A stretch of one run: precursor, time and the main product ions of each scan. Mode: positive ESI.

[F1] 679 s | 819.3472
| m/e | Intensity |
| --- | --- |
| 184.0749 | 7 |
| 203.0556 | 15 |
| 204.0628 | 18 |
| 207.0652 | 6 |
| 387.1320 | 12 |
| 405.1420 | 100 |
| 437.1934 | 64 |

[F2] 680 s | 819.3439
| m/e | Intensity |
| --- | --- |
| 162.0158 | 4 |
| 184.0755 | 5 |
| 203.0554 | 16 |
| 204.0632 | 18 |
| 207.0654 | 4 |
| 387.1314 | 11 |
| 405.1420 | 100 |
| 437.1934 | 25 |

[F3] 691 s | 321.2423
| m/e | Intensity |
| --- | --- |
| 79.0548 | 25 |
| 81.0705 | 57 |
| 83.0860 | 18 |
| 91.0546 | 26 |
| 93.0704 | 36 |
| 95.0860 | 59 |
| 105.0703 | 53 |
| 107.0860 | 49 |
| 109.0651 | 22 |
| 109.1016 | 41 |
| 119.0857 | 25 |
| 121.1014 | 34 |
| 123.0806 | 24 |
| 133.1016 | 29 |
| 135.1168 | 25 |
| 145.1013 | 23 |
| 147.1170 | 18 |
| 151.1117 | 17 |
| 176.1433 | 25 |
| 280.0982 | 17 |
| 303.2316 | 37 |
| 321.2411 | 100 |

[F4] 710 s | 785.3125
| m/e | Intensity |
| --- | --- |
| 184.0736 | 5 |
| 387.1315 | 97 |
| 389.1473 | 80 |
| 419.1576 | 100 |

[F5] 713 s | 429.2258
| m/e | Intensity |
| --- | --- |
| 119.0858 | 20 |
| 120.0891 | 11 |
| 389.1470 | 100 |

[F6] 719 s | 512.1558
| m/e | Intensity |
| --- | --- |
| 127.0707 | 11 |
| 367.1636 | 7 |
| 386.1236 | 27 |
| 387.1268 | 100 |
| 476.2614 | 9 |
| 494.2752 | 7 |

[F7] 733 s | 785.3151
| m/e | Intensity |
| --- | --- |
| 86.0970 | 21 |
| 124.9998 | 11 |
| 184.0734 | 100 |
| 387.1315 | 72 |
| 388.1348 | 64 |
| 389.1472 | 60 |
| 390.1504 | 55 |
| 419.1578 | 67 |
| 420.1608 | 72 |

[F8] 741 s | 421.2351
| m/e | Intensity |
| --- | --- |
| 98.9845 | 5 |
| 141.0885 | 6 |
| 146.9817 | 100 |
| 155.0103 | 7 |
| 177.0888 | 8 |
| 183.0417 | 5 |
| 203.0444 | 17 |
| 221.0549 | 36 |
| 321.1434 | 91 |
| 329.1720 | 5 |
| 389.1386 | 14 |

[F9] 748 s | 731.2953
| m/e | Intensity |
| --- | --- |
| 109.1016 | 7 |
| 140.0706 | 4 |
| 182.0812 | 15 |
| 184.0745 | 6 |
| 365.1380 | 4 |
| 366.1581 | 8 |
| 387.1324 | 6 |
| 389.1470 | 100 |
| 419.1572 | 10 |
| 731.3024 | 18 |

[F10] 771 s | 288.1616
| m/e | Intensity |
| --- | --- |
| 106.0656 | 2 |
| 165.0699 | 1 |
| 167.0730 | 2 |
| 168.0802 | 1 |
| 180.0805 | 3 |
| 181.0858 | 2 |
| 182.0964 | 11 |
| 183.1043 | 14 |
| 196.1126 | 1 |
| 197.1075 | 3 |
| 247.1682 | 1 |
| 270.2299 | 1 |
| 273.1392 | 1 |
| 288.1621 | 100 |

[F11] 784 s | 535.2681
| m/e | Intensity |
| --- | --- |
| 83.0498 | 2 |
| 105.0703 | 42 |
| 106.0736 | 13 |
| 119.0494 | 5 |
| 249.1120 | 3 |
| 250.1158 | 2 |
| 405.2084 | 4 |
| 419.2270 | 4 |
| 420.2313 | 2 |
| 433.1926 | 3 |
| 434.2478 | 4 |
| 435.2544 | 12 |
| 447.2156 | 9 |
| 463.2849 | 2 |
| 506.2347 | 2 |
| 507.2762 | 8 |
| 535.2692 | 100 |

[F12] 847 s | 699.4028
| m/e | Intensity |
| --- | --- |
| 83.0498 | 10 |
| 161.0363 | 5 |
| 227.0830 | 5 |
| 423.2501 | 6 |
| 467.2405 | 9 |
| 485.2514 | 13 |
| 517.2755 | 16 |
| 535.3399 | 6 |
| 579.3289 | 5 |
| 597.3430 | 6 |
| 598.2783 | 7 |
| 649.3712 | 15 |
| 653.3366 | 7 |
| 654.3400 | 100 |
| 667.3818 | 71 |
| 699.4091 | 24 |

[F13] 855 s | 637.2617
| m/e | Intensity |
| --- | --- |
| 83.0497 | 23 |
| 89.0602 | 16 |
| 95.0861 | 23 |
| 98.0605 | 23 |
| 107.0858 | 18 |
| 140.0710 | 21 |
| 147.1172 | 24 |
| 177.0888 | 16 |
| 182.0812 | 100 |
| 208.1122 | 26 |
| 337.0232 | 16 |
| 348.1472 | 31 |
| 393.0848 | 16 |
| 405.1816 | 78 |
| 412.2014 | 28 |
| 496.2225 | 20 |
| 507.2391 | 20 |
| 536.2180 | 18 |
| 553.2473 | 53 |
| 559.2322 | 17 |
| 581.2405 | 29 |
| 619.2507 | 17 |

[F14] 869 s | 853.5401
| m/e | Intensity |
| --- | --- |
| 79.0549 | 7 |
| 81.0708 | 11 |
| 93.0702 | 11 |
| 95.0860 | 11 |
| 99.0807 | 11 |
| 107.0490 | 5 |
| 107.0858 | 8 |
| 108.1336 | 6 |
| 109.1015 | 9 |
| 117.0910 | 7 |
| 125.0962 | 5 |
| 161.1313 | 6 |
| 175.1330 | 5 |
| 266.2590 | 6 |
| 293.2115 | 6 |
| 315.9980 | 5 |
| 317.2100 | 6 |
| 326.9579 | 5 |
| 333.2031 | 14 |
| 543.3304 | 10 |
| 726.6979 | 6 |
| 853.5431 | 100 |

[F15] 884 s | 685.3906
| m/e | Intensity |
| --- | --- |
| 140.0710 | 5 |
| 182.0812 | 14 |
| 233.1149 | 5 |
| 409.2343 | 8 |
| 425.2293 | 6 |
| 427.2451 | 5 |
| 453.2264 | 10 |
| 471.2355 | 17 |
| 485.2495 | 4 |
| 503.2603 | 20 |
| 521.3194 | 7 |
| 544.2590 | 8 |
| 565.3121 | 6 |
| 583.3211 | 9 |
| 591.3602 | 4 |
| 635.3560 | 22 |
| 653.3657 | 100 |
| 685.3856 | 29 |

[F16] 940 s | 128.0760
| m/e | Intensity |
| --- | --- |
| 81.0341 | 8 |
| 82.0374 | 38 |
| 85.0514 | 7 |
| 86.0485 | 5 |
| 86.0548 | 8 |
| 110.0321 | 100 |
| 128.0765 | 43 |

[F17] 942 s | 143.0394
| m/e | Intensity |
| --- | --- |
| 70.0132 | 15 |
| 78.9976 | 4 |
| 79.0185 | 100 |
| 88.0237 | 45 |
| 97.0081 | 29 |
| 120.0238 | 75 |

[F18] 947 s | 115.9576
| m/e | Intensity |
| --- | --- |
| 70.0658 | 22 |
| 72.0286 | 6 |
| 74.9315 | 100 |
| 74.9382 | 41 |
| 92.9486 | 29 |
| 92.9994 | 4 |
| 93.0371 | 14 |
| 110.9590 | 9 |

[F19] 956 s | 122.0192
| m/e | Intensity |
| --- | --- |
| 70.0132 | 20 |
| 79.0185 | 100 |
| 88.0237 | 41 |
| 97.0081 | 7 |
| 122.0194 | 20 |

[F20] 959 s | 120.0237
| m/e | Intensity |
| --- | --- |
| 76.9989 | 6 |
| 79.0218 | 100 |
| 86.0041 | 29 |
| 92.0500 | 10 |
| 95.0093 | 10 |
| 96.9956 | 7 |
| 97.0080 | 22 |
| 120.0238 | 21 |

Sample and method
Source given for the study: Streptomyces
MS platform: Q Exactive
Extract: methanol
Data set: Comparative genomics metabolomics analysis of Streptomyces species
